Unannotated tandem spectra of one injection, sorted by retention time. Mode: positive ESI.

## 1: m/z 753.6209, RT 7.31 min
mz,intensity
81.072,44
109.102,28
135.118,35
149.132,85
151.112,24
163.148,104
169.121,36
177.160,54
181.121,30
195.139,52
205.158,25
205.197,29
209.154,76
219.172,22
221.160,22
223.169,53
231.211,41
237.188,23
245.231,20
249.187,115
263.200,52
323.271,73
341.287,201
359.295,999
360.297,257
361.307,59

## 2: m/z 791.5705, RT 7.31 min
mz,intensity
359.295,32
397.235,30
415.253,231
416.257,87
417.258,28
433.264,401
434.258,111
451.274,999
452.277,234
453.271,33
469.289,29

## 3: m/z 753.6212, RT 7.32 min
mz,intensity
95.087,45
109.103,25
135.116,56
137.095,22
149.135,67
151.111,30
151.146,46
163.148,87
169.121,39
177.163,68
181.124,38
183.139,27
187.152,32
191.182,63
195.139,74
203.175,28
205.197,31
209.156,42
219.172,34
223.170,80
237.191,53
245.228,55
249.184,86
250.190,35
263.203,55
277.215,42
303.226,23
323.276,108
324.282,29
341.283,166
342.283,34
359.295,999
360.295,223
361.297,46
362.308,23
551.223,32

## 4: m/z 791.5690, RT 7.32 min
mz,intensity
251.087,57
415.251,258
416.253,111
433.265,560
451.277,999
452.280,345
469.281,49

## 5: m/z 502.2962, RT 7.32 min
mz,intensity
397.243,263
398.246,80
415.252,530
416.255,98
417.257,22
433.265,538
434.266,172
435.271,36
451.273,999
452.277,218
453.272,29
469.285,41

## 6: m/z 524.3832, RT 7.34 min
mz,intensity
71.086,22
83.085,28
86.096,66
104.109,175
125.000,66
184.074,999
185.075,34
341.314,68
342.310,41
354.297,23
364.673,22
415.249,29
506.365,39
521.291,21

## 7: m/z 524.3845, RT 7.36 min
mz,intensity
80.948,30
86.096,174
104.107,379
105.110,27
125.000,110
166.060,26
184.074,999
185.076,69
341.308,67
369.976,20
447.285,30
506.359,53
507.355,24

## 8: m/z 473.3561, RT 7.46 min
mz,intensity
374.195,353
449.258,999

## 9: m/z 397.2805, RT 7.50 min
mz,intensity
113.976,26
131.000,38
139.005,27
140.992,31
143.001,38
157.016,32
158.994,27
170.994,59
171.036,36
174.990,50
185.013,61
187.008,29
189.005,75
199.000,30
199.026,46
209.085,27
215.055,38
229.047,27
241.057,33
259.063,64
289.095,30
321.211,324
322.215,89
335.169,67
336.186,53
337.181,111
338.186,32
339.222,999
340.226,202
353.177,40
354.203,44
355.193,224
356.197,54
357.232,562
358.238,125
375.243,93

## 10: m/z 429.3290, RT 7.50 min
mz,intensity
321.211,312
322.214,253
339.221,999
340.221,460
341.232,111
343.219,154
357.234,308
358.234,375
376.241,56
377.251,87

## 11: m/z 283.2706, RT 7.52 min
mz,intensity
67.054,277
69.070,870
70.074,60
71.086,138
73.065,56
77.039,134
79.055,615
80.058,58
81.070,705
82.074,78
83.050,150
83.086,731
84.090,77
85.102,64
91.055,261
93.070,999
94.074,93
95.086,867
96.090,96
97.065,542
97.102,371
105.070,160
107.086,869
108.089,59
109.101,336
111.081,257
111.118,89
121.101,528
122.105,62
125.097,112
135.118,464
139.112,139
149.133,265
153.126,60
163.149,87
177.165,81

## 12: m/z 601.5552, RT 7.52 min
mz,intensity
83.086,63
85.102,80
95.086,75
97.065,49
97.101,94
109.101,68
111.081,82
111.117,57
121.101,88
123.118,62
125.096,118
129.091,75
135.117,149
139.112,143
143.107,87
149.133,150
153.128,158
157.123,94
163.149,128
167.143,156
171.138,96
177.164,126
181.159,149
185.155,107
191.180,104
195.174,117
199.170,109
209.191,88
213.185,114
227.201,73
247.243,605
248.246,124
265.253,999
266.256,199
283.264,918
284.267,188

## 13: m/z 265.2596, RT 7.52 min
mz,intensity
67.055,412
69.069,498
71.047,71
77.040,55
79.055,548
81.071,542
83.049,64
83.085,280
84.959,58
91.054,243
93.071,999
95.051,76
95.086,583
97.065,96
97.102,116
105.043,55
105.069,107
107.086,317
108.087,63
109.102,85
110.977,66
111.116,105
121.101,252
123.118,50
125.098,152
135.117,89
149.132,194
163.146,52
167.037,67
177.162,78
205.197,57
223.099,53
247.240,96

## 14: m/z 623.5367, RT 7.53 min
mz,intensity
323.256,999
324.260,206
325.263,31
477.991,21
540.007,58
622.029,472

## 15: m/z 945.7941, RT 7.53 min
mz,intensity
345.238,999
346.242,197
347.243,21
639.485,48
640.490,132
641.492,155
642.495,45
643.481,53
644.484,21
645.503,26

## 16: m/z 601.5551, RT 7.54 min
mz,intensity
71.086,80
81.071,63
83.086,88
85.102,89
95.085,98
97.102,122
109.102,85
111.081,82
111.117,88
121.102,106
125.096,118
129.091,82
135.117,170
139.112,178
143.107,106
149.133,183
153.128,185
157.123,106
163.149,175
167.143,164
171.137,86
177.164,145
181.159,139
185.154,99
191.180,126
195.174,115
199.170,118
209.191,93
213.186,101
227.202,63
247.243,653
248.246,139
265.253,999
266.257,215
283.263,935
284.267,210

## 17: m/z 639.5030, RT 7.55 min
mz,intensity
321.211,124
322.214,22
339.221,643
340.224,152
357.232,999
358.235,209
359.240,25
375.243,459
376.245,102

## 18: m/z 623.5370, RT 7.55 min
mz,intensity
323.256,846
324.260,200
325.261,20
341.255,21
359.264,30
393.970,21
475.995,21
477.988,44
540.005,112
558.017,27
622.029,999

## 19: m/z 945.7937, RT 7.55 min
mz,intensity
345.238,999
346.241,172
347.243,28
639.489,75
640.490,179
641.493,202
642.495,56
643.480,65
644.485,32
645.502,48

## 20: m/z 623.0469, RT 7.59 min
mz,intensity
289.944,36
290.927,45
323.258,41
329.955,52
331.956,81
351.962,41
373.964,42
393.972,107
413.977,109
414.986,38
415.975,128
455.989,146
457.981,76
475.995,212
477.989,338
478.981,42
540.007,999
541.008,114
542.012,38
558.016,261

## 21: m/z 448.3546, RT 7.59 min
mz,intensity
120.081,999
121.086,161
131.052,39
149.061,87
166.086,442
247.240,38
252.967,42

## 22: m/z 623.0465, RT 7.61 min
mz,intensity
125.993,44
269.939,58
289.945,49
331.951,76
351.962,57
393.971,184
413.979,127
415.978,119
455.989,150
475.992,246
477.989,290
540.005,999
541.005,123
558.014,315
559.020,65

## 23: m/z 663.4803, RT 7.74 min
mz,intensity
262.927,159
342.886,214
343.223,999
344.224,258
345.228,181

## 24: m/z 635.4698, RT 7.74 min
mz,intensity
321.876,49
337.202,419
338.208,49
343.218,157
355.216,999
356.225,183
373.226,621
374.229,139

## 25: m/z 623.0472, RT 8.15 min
mz,intensity
289.944,49
331.954,101
333.947,44
351.962,69
393.973,219
413.977,142
415.978,119
455.988,184
475.994,244
477.989,345
478.994,72
540.006,999
541.007,92
558.018,354

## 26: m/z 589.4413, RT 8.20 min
mz,intensity
589.430,999

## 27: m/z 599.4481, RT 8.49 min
mz,intensity
148.105,65
319.194,345
337.203,999
338.211,308
339.197,52
355.215,165
357.219,64
426.077,52

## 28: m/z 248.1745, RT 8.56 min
mz,intensity
69.070,48
81.071,89
83.061,64
93.072,77
95.086,41
105.070,47
107.085,81
115.964,61
117.960,39
121.102,164
124.088,999
125.093,61
135.123,41
136.120,42
148.088,274
149.132,84
165.113,88
205.204,32

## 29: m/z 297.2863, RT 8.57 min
mz,intensity
67.055,380
69.070,816
71.087,73
73.066,41
77.038,42
79.055,511
81.070,496
82.074,57
83.050,142
83.086,491
85.101,56
91.055,200
93.070,999
94.073,119
95.049,59
95.085,700
97.065,575
97.101,346
98.104,58
105.069,62
107.086,456
108.089,51
109.102,265
111.080,149
111.117,102
121.101,365
122.106,66
123.116,49
125.097,71
135.117,354
136.121,41
139.112,103
149.133,191
153.127,60
163.147,63
265.255,71

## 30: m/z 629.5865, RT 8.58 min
mz,intensity
81.070,34
93.071,24
95.085,50
97.101,44
111.117,40
121.101,68
123.117,43
129.091,46
135.117,105
139.111,53
143.106,27
149.133,67
151.147,28
153.128,45
157.122,42
163.147,46
167.143,42
171.139,27
177.164,37
185.154,54
191.180,25
195.174,37
199.167,32
205.197,24
209.193,24
213.184,23
227.205,23
247.242,391
248.247,88
265.253,569
266.257,103
297.280,999
298.283,127
299.287,49
319.199,62
337.205,110

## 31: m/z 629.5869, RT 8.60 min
mz,intensity
69.066,22
78.977,22
81.070,25
97.099,32
109.102,86
111.082,51
111.118,43
121.102,49
123.118,31
125.097,29
125.134,34
135.116,87
149.132,44
151.147,53
153.127,59
157.125,44
163.147,61
167.145,22
167.180,23
185.156,31
191.186,31
199.166,38
209.191,47
213.189,38
241.213,24
247.242,393
248.245,69
265.253,563
266.260,107
297.279,999
298.284,203
319.193,38
337.205,118
401.134,22

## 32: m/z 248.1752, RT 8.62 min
mz,intensity
83.062,39
107.060,51
115.967,53
124.087,999
125.089,129
133.099,44
148.088,214
149.088,43
189.114,40
190.114,41
193.083,64

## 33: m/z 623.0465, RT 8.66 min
mz,intensity
289.946,54
331.955,90
393.973,116
413.978,101
415.972,93
455.990,173
475.995,144
477.988,298
478.992,46
540.006,999
541.016,103
558.015,176

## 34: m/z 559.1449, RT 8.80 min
mz,intensity
284.811,999
357.067,967

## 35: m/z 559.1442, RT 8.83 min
mz,intensity
184.886,999
225.067,508
226.951,830
285.021,642

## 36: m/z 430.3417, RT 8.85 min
mz,intensity
80.949,34
90.978,37
93.071,36
120.081,999
121.086,103
166.085,238
167.093,39

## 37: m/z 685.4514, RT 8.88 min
mz,intensity
251.125,905
329.138,999

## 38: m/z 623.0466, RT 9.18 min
mz,intensity
331.953,66
351.957,95
393.971,177
413.978,147
415.972,74
455.988,179
475.994,180
477.991,273
494.010,48
540.007,999
541.012,77
558.020,367

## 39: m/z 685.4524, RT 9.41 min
mz,intensity
218.932,698
253.105,999
285.816,891
352.809,831

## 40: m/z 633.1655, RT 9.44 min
mz,intensity
80.944,597
123.040,608
181.090,999
223.070,679
225.048,711
287.011,618
356.067,679
360.342,814

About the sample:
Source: Homo sapiens
Instrument: maXis
Preparation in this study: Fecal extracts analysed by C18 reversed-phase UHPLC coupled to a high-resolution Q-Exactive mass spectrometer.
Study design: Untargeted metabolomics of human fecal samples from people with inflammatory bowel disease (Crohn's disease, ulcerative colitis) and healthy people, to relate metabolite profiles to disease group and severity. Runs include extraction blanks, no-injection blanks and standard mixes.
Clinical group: ulcerative colitis
Material: feces
Dataset: IBD Severity Part 2 Human Samples
